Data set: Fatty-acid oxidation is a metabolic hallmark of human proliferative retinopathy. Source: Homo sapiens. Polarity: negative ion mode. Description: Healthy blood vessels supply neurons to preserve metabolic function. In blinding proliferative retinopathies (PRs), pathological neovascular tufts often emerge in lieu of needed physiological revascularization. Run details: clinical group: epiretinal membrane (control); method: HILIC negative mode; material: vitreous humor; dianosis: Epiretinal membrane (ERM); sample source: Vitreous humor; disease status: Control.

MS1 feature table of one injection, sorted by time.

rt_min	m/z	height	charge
11.07	172.951	5.0e5	-
11.09	95.980	5.1e5	-
11.11	89.024	1.3e6	-
11.11	155.947	1.0e6	-
11.11	156.944	6.6e5	-
11.11	172.950	4.9e5	-
11.12	76.970	1.6e6	-
11.13	120.022	2.5e5	-
11.14	89.024	1.3e6	-
11.16	136.991	3.9e5	-
11.16	89.024	1.3e6	-
11.17	95.980	4.8e5	-
11.18	155.947	9.2e5	-
11.18	105.019	4.8e5	-
11.18	136.991	3.9e5	-
11.19	184.381	2.4e5	3
11.19	325.019	1.6e5	-
11.20	120.022	2.6e5	-
11.20	116.072	1.5e5	-
11.21	76.970	1.7e6	-
11.21	214.042	1.9e5	-
11.22	174.962	1.0e6	-
11.22	155.947	9.7e5	-
11.22	291.021	2.1e5	-
11.23	95.980	5.0e5	-
11.24	89.024	1.3e6	-
11.25	89.024	1.2e6	-
11.26	172.951	4.2e5	-
11.27	76.970	1.7e6	-
11.27	155.947	7.8e5	-
11.27	172.966	5.5e5	-
11.27	212.086	2.1e5	-
11.29	247.041	3.5e5	-
11.30	76.970	1.7e6	-
11.31	76.970	1.6e6	-
11.31	155.947	8.7e5	-
11.31	172.950	4.7e5	-
11.31	173.961	2.1e5	-
11.32	199.378	1.5e5	-
11.34	76.970	1.6e6	-
